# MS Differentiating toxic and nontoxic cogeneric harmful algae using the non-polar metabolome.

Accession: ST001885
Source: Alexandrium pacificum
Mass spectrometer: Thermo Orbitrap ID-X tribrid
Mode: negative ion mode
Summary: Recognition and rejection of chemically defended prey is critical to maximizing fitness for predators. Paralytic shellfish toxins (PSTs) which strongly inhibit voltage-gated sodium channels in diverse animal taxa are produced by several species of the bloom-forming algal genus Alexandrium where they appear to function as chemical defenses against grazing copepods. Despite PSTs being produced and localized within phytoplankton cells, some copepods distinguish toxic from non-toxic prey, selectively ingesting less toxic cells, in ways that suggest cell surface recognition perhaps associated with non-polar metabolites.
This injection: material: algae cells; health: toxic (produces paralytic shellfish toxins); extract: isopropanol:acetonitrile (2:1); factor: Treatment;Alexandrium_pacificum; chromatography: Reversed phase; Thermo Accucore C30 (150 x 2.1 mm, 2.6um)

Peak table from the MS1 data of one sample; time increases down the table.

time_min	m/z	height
2.33	411.359	4.2e5
2.33	174.829	2.7e5
2.33	718.475	2.1e5
2.33	1465.970	2.1e5
2.33	1565.964	1.9e5
2.33	855.559	1.8e5
2.33	769.455	1.6e5
2.33	685.489	1.4e5
2.34	168.836	5.6e5
2.34	383.353	4.7e5
2.34	1020.563	4.6e5
2.34	777.446	3.0e5
2.35	667.421	3.1e5
2.35	539.306	2.7e5
2.35	954.631	2.0e5
2.35	753.459	2.0e5
2.35	719.438	1.4e5
2.35	893.509	1.2e5
2.36	871.486	6.5e5
2.37	691.409	3.1e5
2.37	955.428	1.8e5
2.38	349.241	8.7e5
2.38	377.268	8.2e5
2.38	497.349	6.8e5
2.38	403.267	3.0e5
2.38	777.642	2.9e5
2.38	613.468	2.8e5
2.38	953.430	1.9e5
2.39	759.451	8.0e5
2.39	555.426	6.2e5
2.39	687.393	6.0e5
2.39	909.525	4.7e5
2.39	441.395	4.6e5
2.39	565.410	4.6e5
2.39	853.543	4.3e5
2.39	669.377	4.0e5
2.39	779.462	3.8e5
2.39	905.494	3.8e5
2.39	443.302	3.6e5
2.39	856.579	3.4e5
2.39	709.489	3.2e5
2.39	927.493	3.0e5
2.39	823.594	2.6e5
2.39	765.552	2.6e5
2.39	698.529	2.6e5
2.39	837.548	2.6e5
2.40	521.422	9.0e5
2.40	463.380	8.7e5
2.40	921.525	8.3e5
2.40	842.491	7.7e5
2.40	765.446	6.8e5
2.40	723.542	6.4e5
2.40	643.338	5.9e5
2.40	512.441	5.9e5
2.40	709.526	5.8e5
2.40	327.290	5.8e5
2.40	593.442	5.7e5
2.40	641.463	5.1e5
2.40	509.362	4.9e5
2.40	939.536	4.7e5
2.40	707.510	4.2e5
2.40	697.489	3.8e5
2.40	885.570	3.8e5
2.40	723.505	3.5e5
2.40	781.547	3.4e5
2.40	580.429	3.2e5
2.40	738.560	2.9e5
2.40	795.563	2.9e5
2.40	401.291	2.9e5
2.40	583.494	2.8e5
2.40	421.275	2.8e5
2.40	691.515	2.7e5
2.40	821.485	2.5e5
2.40	769.547	2.0e5
2.41	479.375	9.0e5
2.41	611.489	8.6e5
2.41	455.338	8.5e5
2.41	621.473	8.5e5
2.41	787.477	8.4e5
2.41	1019.559	8.3e5
2.41	651.484	8.2e5
2.41	455.302	8.2e5
2.41	399.312	8.2e5
2.41	653.500	8.1e5
2.41	805.488	8.1e5
2.41	623.452	8.0e5
2.41	1012.929	8.0e5
2.41	611.452	7.9e5
2.41	681.494	7.5e5
2.41	577.447	7.3e5
2.41	597.473	7.1e5
2.41	907.510	7.0e5
2.41	767.441	7.0e5
2.41	649.505	6.7e5
2.41	655.479	6.6e5
2.41	430.195	6.5e5
2.41	598.328	6.5e5
2.41	883.510	6.2e5
2.41	173.435	6.1e5
2.41	669.494	5.8e5
2.41	668.519	5.8e5
2.41	675.425	5.7e5
2.41	751.537	5.6e5
2.41	454.362	5.5e5
2.41	553.389	5.3e5
2.41	787.427	5.2e5
2.41	679.479	5.2e5
2.41	781.436	5.0e5
2.41	669.354	4.9e5
2.41	525.454	4.8e5
2.41	737.521	4.8e5
2.41	655.515	4.8e5
2.41	413.364	4.8e5
2.41	725.521	4.8e5
2.41	521.386	4.4e5
2.41	641.500	4.3e5
2.41	618.377	4.3e5
2.41	721.526	4.3e5
2.41	655.443	4.2e5
2.41	563.431	4.1e5
2.41	663.484	4.1e5
2.41	427.201	3.9e5
2.41	682.534	3.9e5
2.41	649.468	3.8e5
2.41	677.499	3.8e5
2.41	739.573	3.8e5
2.41	712.508	3.8e5
2.41	598.440	3.6e5
2.41	568.325	3.5e5
2.41	801.492	3.5e5
2.41	869.473	3.5e5
2.41	498.389	3.5e5
2.41	725.557	3.4e5
2.41	533.422	3.4e5
2.41	341.269	3.3e5
2.41	843.428	3.2e5
2.41	785.426	3.2e5
2.41	635.453	3.1e5
2.41	797.579	3.1e5
2.41	763.573	3.0e5
2.41	842.527	3.0e5
2.41	465.336	3.0e5
2.41	597.413	2.9e5
2.41	605.478	2.9e5
2.41	480.415	2.9e5
2.41	355.285	2.8e5
2.41	701.430	2.7e5
2.41	905.530	2.7e5
2.41	809.579	2.6e5
2.41	723.578	2.5e5
2.41	539.360	2.5e5
2.41	793.547	2.3e5
2.41	755.531	2.3e5
2.41	713.521	2.2e5
2.42	679.515	8.0e5
2.42	481.333	7.9e5
2.42	665.500	7.9e5
2.42	159.975	7.8e5
2.42	397.296	7.1e5
2.42	367.243	7.0e5
2.42	695.510	6.4e5
2.42	728.451	5.9e5
2.42	624.492	5.6e5
2.42	594.481	5.6e5
2.42	549.417	5.1e5
2.42	635.489	4.9e5
2.42	883.590	4.9e5
2.42	683.510	4.7e5
2.42	697.526	4.7e5
2.42	591.462	4.4e5
2.42	742.430	4.4e5
2.42	735.542	4.2e5
2.42	493.427	4.1e5
2.42	739.537	4.0e5
2.42	793.584	4.0e5
2.42	609.400	3.5e5
2.42	779.568	3.5e5
2.42	753.552	3.4e5
2.42	911.549	2.7e5
2.42	524.360	2.3e5
2.42	851.589	2.2e5
2.42	647.489	2.0e5
2.43	590.369	8.3e5
2.43	501.315	5.1e5
2.43	645.437	4.7e5
2.43	883.554	3.7e5
2.43	967.567	3.2e5
2.43	156.981	3.0e5
2.43	393.259	2.5e5
2.43	753.459	2.2e5
2.43	741.552	2.2e5
2.43	160.974	2.0e5
2.43	821.579	2.0e5
2.44	391.262	7.7e5
2.44	903.551	5.9e5
2.44	857.506	2.5e5
2.44	719.564	4.3e5
2.44	398.328	2.7e5
2.44	381.280	2.3e5
2.44	665.406	2.2e5
2.45	455.211	8.6e5
2.45	867.559	8.1e5
2.45	962.932	7.7e5
2.45	811.488	5.5e5
2.45	621.377	5.5e5
2.45	475.358	3.8e5
2.45	591.367	3.7e5
2.45	925.476	3.3e5
2.45	663.537	2.9e5
2.45	545.399	2.6e5
2.45	1073.544	2.4e5
2.45	1565.963	2.1e5
2.45	170.833	2.0e5
2.46	558.310	4.3e5
2.46	576.354	3.4e5
2.46	829.475	1.8e5
2.46	825.444	1.8e5
2.47	948.585	4.1e5
2.47	405.268	2.9e5
2.47	1255.871	2.2e5
2.47	703.443	2.1e5
2.47	989.486	2.0e5
2.47	465.302	2.0e5
2.47	825.548	1.8e5
2.47	881.575	1.7e5
2.47	855.435	1.6e5
2.48	755.470	4.2e5
2.48	953.047	4.0e5
2.48	929.359	3.7e5
2.48	622.372	2.6e5
2.48	842.527	2.5e5
2.48	933.594	2.1e5
2.48	930.044	2.0e5
2.48	613.411	1.8e5
2.48	373.010	1.5e5
2.48	755.404	1.4e5
2.49	683.417	8.6e5
2.49	485.349	2.0e5
2.49	812.517	1.9e5
2.49	778.496	1.8e5
2.49	899.517	1.4e5
2.50	808.477	7.1e5
2.50	1062.926	3.9e5
2.50	654.377	3.5e5
2.50	949.588	2.8e5
2.50	396.218	2.8e5
2.50	932.590	2.0e5
2.50	1860.093	1.7e5
2.50	872.574	1.4e5
2.51	657.375	8.9e5
2.51	631.396	7.0e5
2.51	701.402	6.0e5
2.51	842.583	4.1e5
2.51	742.444	3.0e5
2.51	667.422	2.9e5
2.51	845.472	2.8e5
2.51	311.259	2.7e5
2.51	696.514	2.1e5
2.51	669.404	1.6e5
2.51	447.276	1.6e5
2.52	765.435	8.7e5
2.52	897.570	5.3e5
2.52	525.254	4.8e5
2.52	564.354	4.6e5
2.52	772.477	2.9e5
2.52	744.454	2.8e5
2.52	513.381	2.6e5
2.52	726.561	1.8e5
2.52	431.338	1.6e5
2.52	719.350	1.5e5
2.52	708.550	1.4e5
2.52	427.380	1.3e5
2.53	657.354	5.3e5
2.53	581.329	5.1e5
2.53	641.315	4.4e5
2.53	789.493	4.2e5
2.53	409.369	4.0e5
2.53	661.435	3.8e5
2.53	881.636	2.7e5
2.53	995.193	2.2e5
2.53	508.410	2.1e5
2.53	679.442	1.9e5
2.53	569.469	1.5e5
2.53	865.605	1.3e5
2.54	523.474	6.7e5
2.54	951.553	5.1e5
2.54	971.658	4.3e5
2.54	972.662	4.2e5
2.54	953.550	4.1e5
2.54	772.454	3.6e5
2.54	555.329	3.5e5
2.54	581.515	3.2e5
2.54	772.501	3.2e5
2.54	962.637	2.8e5
2.54	882.640	2.5e5
2.54	684.477	1.9e5
2.54	892.580	1.9e5
2.54	341.269	1.8e5
2.54	578.487	1.8e5
2.54	411.384	1.3e5
2.55	491.411	6.5e5
2.55	805.478	6.4e5
2.55	1075.559	4.7e5
2.55	655.442	3.7e5
2.55	803.474	3.0e5
2.55	961.582	2.9e5
2.55	865.543	2.7e5
2.55	671.391	2.5e5
2.55	1137.586	2.4e5
2.55	629.381	2.3e5
2.55	762.470	2.2e5
2.55	811.488	1.9e5
2.55	641.107	1.7e5
2.55	781.547	1.4e5
2.55	499.365	6.9e5
2.55	855.595	2.4e5
2.55	684.451	2.3e5
2.56	685.432	6.3e5
2.56	650.463	5.4e5
2.56	961.517	2.3e5
2.56	919.547	2.0e5
2.56	433.273	1.8e5
2.56	397.296	1.3e5
2.57	949.517	3.3e5
2.57	731.474	2.8e5
2.57	609.400	2.8e5
2.57	830.564	2.4e5
2.57	564.367	1.8e5
2.57	697.435	1.7e5
2.57	327.254	1.4e5
2.58	1041.505	7.4e5
2.58	710.436	2.8e5
2.58	870.578	2.4e5
2.58	1902.036	2.3e5
2.58	613.385	1.4e5
2.59	963.489	4.0e5
2.60	647.453	1.4e5
2.61	869.575	4.6e5
2.61	367.322	2.9e5
2.61	581.351	2.4e5
2.61	837.610	1.6e5
2.62	299.099	3.4e5
2.62	681.567	2.8e5
2.62	883.590	2.7e5
2.62	609.436	1.9e5
2.62	365.306	1.6e5
2.62	797.579	1.5e5
2.62	693.437	1.5e5
2.63	459.363	8.8e5
2.63	687.448	8.7e5
2.63	505.427	8.7e5
2.63	539.469	8.6e5
2.63	553.483	8.5e5
2.63	681.531	8.4e5
2.63	667.515	8.1e5
2.63	549.454	7.8e5
2.63	653.536	7.6e5
2.63	635.525	7.5e5
2.63	521.459	7.2e5
2.63	711.448	7.2e5
2.63	623.525	6.7e5
2.63	709.433	6.5e5
2.63	895.554	6.5e5
2.63	1009.208	6.5e5
2.63	723.542	6.5e5
2.63	667.552	6.5e5
2.63	695.547	6.4e5
2.63	663.520	6.3e5
2.63	737.557	6.2e5
2.63	583.494	6.1e5
2.63	639.520	5.9e5
2.63	707.547	5.8e5
2.63	439.391	5.7e5
2.63	621.510	5.5e5
2.63	475.328	5.4e5
2.63	709.562	5.4e5
2.63	1112.922	5.2e5
2.63	742.466	5.1e5
2.63	563.468	5.1e5
2.63	723.578	5.1e5
2.63	723.484	5.0e5
2.63	715.660	4.9e5
2.63	678.495	4.6e5
2.63	772.477	4.6e5
2.63	697.526	4.5e5
2.63	681.458	4.4e5
2.63	381.337	4.3e5
2.63	721.562	3.9e5
2.63	479.375	3.9e5
2.63	751.573	3.9e5
2.63	677.500	3.8e5
2.63	768.482	3.7e5
2.63	793.584	3.7e5
2.63	529.366	3.6e5
2.63	677.536	3.5e5
2.63	580.466	3.5e5
2.63	779.568	3.5e5
2.63	765.589	3.5e5
2.63	691.551	3.5e5
2.63	767.451	3.4e5
